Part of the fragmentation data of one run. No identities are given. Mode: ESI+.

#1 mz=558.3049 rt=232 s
|mz|rel_int|
|:-:|:-:|
|163.049|150|
|183.149|201|
|196.109|77|
|199.108|64|
|213.095|101|
|215.137|429|
|216.137|77|
|217.118|71|
|219.113|310|
|220.086|72|
|227.106|74|
|229.152|134|
|230.159|120|
|236.140|794|
|237.123|178|
|237.147|270|
|245.113|126|
|255.111|95|
|263.148|101|
|264.076|122|
|264.131|999|
|265.136|231|
|283.099|95|
|283.126|88|
|312.192|145|
|314.183|90|
|316.146|83|
|326.218|86|
|337.233|66|
|360.194|154|
|368.136|71|
|409.227|114|
|416.128|74|
|538.269|67|
|548.277|84|
|556.331|143|

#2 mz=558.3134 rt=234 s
|mz|rel_int|
|:-:|:-:|
|116.072|996|
|120.083|280|
|168.081|265|
|201.127|347|
|212.103|213|
|215.126|216|
|215.147|250|
|218.080|174|
|223.110|323|
|225.120|183|
|229.153|576|
|230.120|262|
|230.152|231|
|231.156|247|
|236.137|832|
|237.143|174|
|243.171|207|
|244.130|408|
|245.061|204|
|245.111|350|
|246.119|292|
|253.134|180|
|263.136|344|
|264.130|570|
|306.155|192|
|354.120|216|
|360.193|999|
|361.169|301|
|361.197|463|
|369.725|174|
|411.189|195|
|415.233|207|
|422.241|216|
|429.208|192|
|437.724|186|
|537.199|186|

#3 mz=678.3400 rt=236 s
|mz|rel_int|
|:-:|:-:|
|183.148|613|
|184.155|63|
|200.135|62|
|211.139|446|
|212.149|57|
|217.127|64|
|226.119|83|
|227.109|62|
|229.156|220|
|230.123|73|
|231.106|55|
|240.051|306|
|241.049|48|
|244.129|117|
|245.120|44|
|258.062|666|
|259.064|68|
|279.143|47|
|308.195|47|
|325.055|59|
|325.139|999|
|326.145|218|
|326.205|516|
|327.211|171|
|344.182|82|
|353.135|470|
|354.144|122|
|358.218|46|
|360.188|60|
|433.132|47|
|450.188|110|
|563.278|227|
|564.269|127|
|583.321|51|
|584.339|43|
|678.333|929|

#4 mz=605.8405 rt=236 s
|mz|rel_int|
|:-:|:-:|
|116.071|503|
|183.151|667|
|186.085|360|
|197.121|280|
|198.135|256|
|211.144|488|
|213.159|304|
|217.130|348|
|223.104|771|
|224.102|268|
|227.096|396|
|229.156|999|
|230.111|512|
|230.157|532|
|231.142|376|
|233.128|256|
|242.107|272|
|245.109|807|
|247.131|304|
|261.164|372|
|263.116|252|
|316.146|348|
|331.112|292|
|332.105|276|
|332.124|340|
|341.173|288|
|344.176|899|
|346.139|264|
|366.172|332|
|414.140|256|
|446.279|260|
|486.257|296|
|488.255|376|
|534.772|324|
|603.356|272|
|604.307|803|

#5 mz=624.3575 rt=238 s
|mz|rel_int|
|:-:|:-:|
|116.052|36|
|116.074|55|
|215.136|48|
|217.086|29|
|228.098|32|
|228.125|32|
|229.152|865|
|230.115|77|
|230.159|164|
|244.125|79|
|245.108|80|
|245.939|34|
|247.926|38|
|252.142|48|
|255.042|36|
|283.129|118|
|299.193|30|
|342.176|36|
|349.972|51|
|351.204|38|
|368.072|34|
|393.976|41|
|396.208|75|
|415.214|32|
|439.191|30|
|449.160|42|
|455.987|33|
|477.980|56|
|527.240|33|
|540.009|53|
|557.993|64|
|559.292|34|
|596.333|32|
|621.303|37|
|622.027|999|
|624.361|97|

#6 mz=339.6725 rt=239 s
|mz|rel_int|
|:-:|:-:|
|116.071|999|
|117.072|55|
|166.122|55|
|183.133|83|
|222.123|62|
|229.101|64|
|229.147|50|
|230.039|103|
|233.115|105|
|240.059|65|
|241.057|100|
|254.092|196|
|257.082|72|
|258.062|310|
|264.123|81|
|275.144|74|
|284.149|60|
|292.045|72|
|292.123|60|
|300.184|76|
|307.137|129|
|314.128|22|
|322.100|24|
|323.163|95|
|325.142|531|
|326.139|255|
|328.911|29|
|329.176|83|
|338.156|110|

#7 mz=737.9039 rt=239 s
|mz|rel_int|
|:-:|:-:|
|116.067|240|
|187.101|258|
|189.089|211|
|189.124|999|
|199.115|284|
|200.140|342|
|201.122|220|
|211.142|266|
|217.132|243|
|228.137|321|
|229.122|736|
|229.153|802|
|230.121|402|
|231.111|339|
|245.126|284|
|246.107|345|
|284.162|747|
|298.172|287|
|301.135|458|
|304.125|249|
|309.118|211|
|313.147|278|
|314.166|223|
|326.188|298|
|328.180|379|
|331.147|237|
|344.139|258|
|344.176|350|
|407.183|211|
|424.179|301|
|583.329|240|
|618.346|304|
|629.343|553|
|630.354|307|
|728.415|226|
|735.366|235|

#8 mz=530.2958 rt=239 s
|mz|rel_int|
|:-:|:-:|
|116.072|152|
|117.074|143|
|155.076|218|
|173.126|138|
|184.164|124|
|187.107|117|
|188.042|129|
|195.112|138|
|200.130|122|
|205.143|131|
|209.120|161|
|212.154|159|
|215.125|239|
|227.113|288|
|229.152|805|
|230.133|164|
|230.157|171|
|233.166|143|
|235.083|117|
|255.109|332|
|256.109|150|
|283.103|564|
|286.170|129|
|292.132|129|
|296.680|126|
|305.684|154|
|306.115|133|
|310.152|161|
|326.173|124|
|376.225|147|
|382.173|117|
|399.183|173|
|449.207|129|
|500.244|122|
|511.256|126|
|530.297|999|

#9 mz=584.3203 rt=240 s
|mz|rel_int|
|:-:|:-:|
|86.082|126|
|116.070|242|
|118.067|105|
|160.093|98|
|181.101|108|
|183.150|261|
|184.073|90|
|184.148|99|
|197.120|107|
|211.113|135|
|211.144|643|
|229.155|248|
|231.122|658|
|232.122|171|
|244.140|108|
|250.195|93|
|259.012|93|
|259.117|464|
|260.117|125|
|260.137|98|
|263.132|164|
|326.168|110|
|326.206|999|
|327.211|512|
|333.150|110|
|343.242|105|
|344.175|150|
|356.165|355|
|360.191|342|
|380.076|101|
|441.233|111|
|469.257|514|
|470.256|487|
|503.115|116|
|581.825|98|
|584.328|284|

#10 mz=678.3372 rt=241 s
|mz|rel_int|
|:-:|:-:|
|120.063|281|
|120.078|548|
|129.002|247|
|133.065|330|
|155.086|611|
|176.052|271|
|212.104|378|
|215.132|281|
|216.095|325|
|223.149|267|
|229.156|786|
|230.108|281|
|231.166|296|
|240.055|393|
|244.136|475|
|245.122|999|
|246.150|340|
|258.060|383|
|299.146|335|
|304.118|543|
|324.151|262|
|325.139|475|
|327.216|306|
|330.112|349|
|345.179|267|
|354.101|349|
|365.209|286|
|430.112|310|
|439.125|252|
|440.245|281|
|453.266|252|
|492.324|257|
|552.190|271|
|584.321|485|
|641.278|262|
|675.354|388|

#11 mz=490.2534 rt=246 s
|mz|rel_int|
|:-:|:-:|
|106.053|38|
|115.044|30|
|120.081|38|
|133.098|36|
|155.079|29|
|182.079|39|
|207.104|36|
|217.107|50|
|229.097|36|
|229.154|999|
|230.065|29|
|230.149|164|
|233.136|34|
|235.140|43|
|244.126|89|
|246.126|54|
|259.136|29|
|261.099|34|
|263.131|27|
|288.065|34|
|309.094|39|
|314.087|29|
|314.138|28|
|322.091|31|
|324.105|27|
|326.203|69|
|331.165|39|
|337.146|29|
|342.188|45|
|349.088|36|
|359.165|127|
|389.875|27|
|410.236|37|
|437.204|34|
|472.252|31|
|487.301|52|

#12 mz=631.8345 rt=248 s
|mz|rel_int|
|:-:|:-:|
|117.075|328|
|120.083|800|
|184.156|368|
|213.115|318|
|223.111|979|
|227.089|333|
|229.150|999|
|230.110|537|
|230.159|288|
|231.120|656|
|233.176|437|
|244.132|785|
|245.113|522|
|261.156|517|
|277.122|313|
|282.141|303|
|297.226|348|
|302.129|591|
|313.183|318|
|326.196|348|
|327.185|283|
|328.210|542|
|343.172|447|
|344.172|422|
|359.178|343|
|360.182|591|
|368.691|398|
|493.256|303|
|495.179|353|
|497.241|333|
|513.276|298|
|515.077|338|
|518.283|412|
|562.290|308|
|627.351|353|
|629.267|418|

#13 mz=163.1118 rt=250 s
|mz|rel_int|
|:-:|:-:|
|107.050|240|
|115.072|51|
|135.075|176|
|163.115|999|

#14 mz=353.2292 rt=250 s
|mz|rel_int|
|:-:|:-:|
|116.071|79|
|118.087|76|
|180.061|70|
|224.140|103|
|240.075|116|
|242.188|54|
|246.025|55|
|263.007|112|
|308.077|76|
|309.073|67|
|309.244|67|
|332.141|63|
|333.178|73|
|338.156|82|
|351.218|36|
|353.227|999|

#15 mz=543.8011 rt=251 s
|mz|rel_int|
|:-:|:-:|
|86.100|211|
|98.060|192|
|116.072|999|
|120.076|245|
|132.092|200|
|153.068|207|
|167.122|328|
|186.116|185|
|191.114|196|
|203.155|181|
|207.110|388|
|211.143|599|
|212.083|185|
|229.120|377|
|229.151|758|
|230.154|513|
|234.149|196|
|235.131|200|
|239.146|211|
|247.131|241|
|248.099|271|
|266.088|200|
|269.105|211|
|278.131|230|
|298.041|241|
|301.164|181|
|326.229|219|
|340.922|328|
|350.044|241|
|362.166|253|
|367.697|196|
|374.165|264|
|392.174|283|
|413.127|279|
|425.486|256|
|489.242|234|

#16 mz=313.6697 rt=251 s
|mz|rel_int|
|:-:|:-:|
|116.068|192|
|200.163|999|
|201.207|46|
|208.085|109|
|209.155|103|
|251.231|139|
|252.162|132|
|255.128|185|
|259.197|119|
|273.138|718|
|274.141|265|
|276.124|175|
|282.122|149|
|294.217|93|
|295.224|202|
|301.038|69|
|301.125|291|
|302.134|172|
|302.165|142|
|312.141|189|

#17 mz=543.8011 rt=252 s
|mz|rel_int|
|:-:|:-:|
|116.071|999|
|117.071|94|
|138.055|25|
|166.092|26|
|183.151|65|
|201.118|42|
|211.152|27|
|217.111|29|
|227.079|29|
|229.155|375|
|230.150|49|
|233.110|26|
|233.138|127|
|234.127|30|
|244.112|32|
|255.116|74|
|261.135|76|
|262.138|36|
|283.088|27|
|296.069|25|
|326.204|41|
|330.182|38|
|337.165|47|
|348.189|29|
|358.180|33|
|365.163|31|
|367.243|29|
|386.161|29|
|392.173|30|
|456.227|24|
|486.768|30|
|495.263|29|
|505.237|29|
|505.258|34|
|541.265|36|
|541.331|26|

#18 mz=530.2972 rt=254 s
|mz|rel_int|
|:-:|:-:|
|86.097|162|
|117.066|108|
|120.082|192|
|140.072|150|
|148.058|108|
|155.072|146|
|155.122|108|
|166.062|122|
|187.110|182|
|217.038|114|
|226.151|148|
|229.094|106|
|229.153|999|
|232.039|102|
|235.131|98|
|244.125|114|
|245.073|104|
|245.131|126|
|250.122|130|
|257.075|134|
|257.125|100|
|266.116|106|
|269.120|112|
|286.179|106|
|299.116|106|
|300.149|98|
|302.160|98|
|304.160|124|
|372.205|104|
|380.198|106|
|388.292|132|
|416.168|102|
|511.247|140|
|527.238|154|
|528.270|104|
|528.373|112|

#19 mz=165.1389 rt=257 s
|mz|rel_int|
|:-:|:-:|
|96.076|260|
|96.091|511|
|105.063|393|
|111.119|999|
|112.118|283|
|112.136|559|
|120.077|755|
|123.936|291|
|138.096|94|
|138.126|983|
|165.136|779|

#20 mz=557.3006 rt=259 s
|mz|rel_int|
|:-:|:-:|
|116.066|86|
|129.074|60|
|160.023|44|
|160.112|120|
|167.081|57|
|183.140|42|
|195.101|66|
|200.108|41|
|218.141|42|
|227.100|41|
|229.095|41|
|229.146|60|
|235.119|40|
|238.103|42|
|238.120|40|
|245.059|77|
|245.110|999|
|246.087|57|
|246.116|181|
|256.132|44|
|259.175|93|
|260.178|51|
|287.176|66|
|292.093|49|
|307.130|38|
|314.177|73|
|342.179|96|
|343.192|44|
|357.164|40|
|358.171|50|
|360.137|43|
|360.191|163|
|423.160|51|
|455.264|92|
|472.287|46|
|527.025|41|

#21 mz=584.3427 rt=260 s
|mz|rel_int|
|:-:|:-:|
|99.081|111|
|116.076|177|
|157.098|131|
|158.061|161|
|189.037|137|
|189.130|102|
|197.130|122|
|211.121|105|
|211.172|174|
|215.133|999|
|226.115|111|
|227.124|116|
|229.153|205|
|230.124|157|
|230.154|133|
|231.143|127|
|239.178|166|
|243.144|534|
|244.127|164|
|245.112|120|
|252.151|122|
|255.117|183|
|256.129|133|
|309.141|103|
|342.218|262|
|370.216|271|
|398.239|115|
|437.276|203|
|439.265|122|
|467.285|109|
|503.196|105|
|550.376|126|
|554.351|120|
|566.327|279|
|568.346|177|
|584.345|968|

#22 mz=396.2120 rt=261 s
|mz|rel_int|
|:-:|:-:|
|110.071|102|
|116.058|78|
|152.092|133|
|154.074|76|
|156.070|129|
|175.106|64|
|183.148|103|
|205.995|73|
|211.144|69|
|211.175|72|
|212.120|61|
|212.153|60|
|229.108|180|
|229.154|999|
|230.159|333|
|231.128|73|
|240.045|73|
|249.122|75|
|258.063|274|
|260.084|64|
|263.096|58|
|266.102|78|
|282.103|91|
|287.064|79|
|307.056|66|
|325.135|519|
|326.138|148|
|326.186|97|
|350.013|76|
|350.217|112|
|352.148|66|
|353.134|544|
|354.139|136|
|355.125|75|
|358.150|85|
|378.260|70|

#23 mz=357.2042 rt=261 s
|mz|rel_int|
|:-:|:-:|
|109.102|190|
|111.083|166|
|132.099|138|
|142.095|261|
|155.063|134|
|182.077|245|
|183.061|182|
|183.176|276|
|185.083|146|
|195.042|253|
|211.041|162|
|212.049|130|
|213.053|269|
|221.046|182|
|221.094|174|
|225.120|170|
|229.156|498|
|236.149|130|
|246.101|182|
|247.092|190|
|247.118|589|
|258.019|209|
|265.110|272|
|275.123|320|
|277.094|130|
|283.168|225|
|292.093|245|
|292.121|608|
|310.108|837|
|338.112|999|
|339.111|174|
|341.243|201|
|344.168|197|
|355.109|194|
|355.243|170|
|355.299|225|

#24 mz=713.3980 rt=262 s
|mz|rel_int|
|:-:|:-:|
|117.079|214|
|169.060|203|
|169.122|195|
|197.764|221|
|211.177|184|
|226.089|192|
|226.110|402|
|229.155|999|
|230.154|251|
|244.113|424|
|247.125|369|
|253.137|181|
|256.112|273|
|262.106|181|
|269.110|181|
|279.045|206|
|282.086|188|
|293.123|206|
|294.181|409|
|295.209|247|
|326.186|206|
|333.168|192|
|344.188|391|
|360.184|347|
|365.163|195|
|409.185|188|
|428.213|217|
|477.273|181|
|493.276|206|
|543.242|192|
|584.305|199|
|624.313|217|
|629.328|188|
|650.150|251|
|657.825|232|
|711.356|317|

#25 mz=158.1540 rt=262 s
|mz|rel_int|
|:-:|:-:|
|102.090|48|
|158.154|999|

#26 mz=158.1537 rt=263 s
|mz|rel_int|
|:-:|:-:|
|102.095|77|
|158.153|999|

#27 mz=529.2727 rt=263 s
|mz|rel_int|
|:-:|:-:|
|155.088|170|
|197.126|192|
|201.059|153|
|203.118|204|
|211.148|165|
|217.110|148|
|227.098|247|
|229.155|999|
|235.116|531|
|236.125|126|
|239.104|158|
|243.087|133|
|254.158|116|
|255.172|124|
|259.118|160|
|273.125|143|
|274.125|131|
|279.155|116|
|281.160|167|
|282.214|129|
|283.121|199|
|289.158|143|
|298.128|129|
|299.116|136|
|299.143|138|
|311.011|119|
|311.208|158|
|320.087|112|
|321.086|114|
|326.164|133|
|353.117|138|
|359.217|143|
|382.245|143|
|392.212|116|
|398.141|112|
|495.225|126|

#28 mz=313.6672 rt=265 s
|mz|rel_int|
|:-:|:-:|
|116.070|999|
|117.121|23|
|158.115|468|
|159.126|125|
|163.082|69|
|166.094|78|
|175.066|85|
|183.151|126|
|184.144|89|
|198.191|61|
|200.174|121|
|206.045|103|
|213.063|62|
|229.178|77|
|270.037|50|
|273.131|753|
|274.132|62|
|275.123|91|
|285.187|114|
|295.215|93|
|301.100|73|
|301.129|470|
|302.129|68|

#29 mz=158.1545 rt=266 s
|mz|rel_int|
|:-:|:-:|
|158.058|999|
|158.145|390|
|158.309|44|

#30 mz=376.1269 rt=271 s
|mz|rel_int|
|:-:|:-:|
|86.088|999|
|110.074|417|
|120.081|442|
|142.945|158|
|167.058|525|
|185.060|935|
|186.064|303|
|195.048|386|
|201.119|183|
|213.047|202|
|213.066|626|
|233.092|645|
|242.120|215|
|244.162|240|
|261.214|354|
|267.106|196|
|274.066|392|
|281.159|322|
|330.120|683|
|330.324|70|
|332.121|164|
|354.073|190|
|374.200|265|
|374.245|373|

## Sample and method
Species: Staphylococcus epidermidis
Acquired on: maXis
Preparation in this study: Cultures in Tryptic Soy Broth, freeze-thawed to lyse cells, supernatant cleaned with Phree phospholipid removal plate using methanol, dried, resuspended in methanol with internal standard; LC-MS/MS on maXis qTOF.
Medium: Tryptic Soy Broth
Extract: methanol
Setting: healthy human skin isolate
Material: bacterial culture supernatant extract
Dataset: Staphylococcus healthy skin isolates
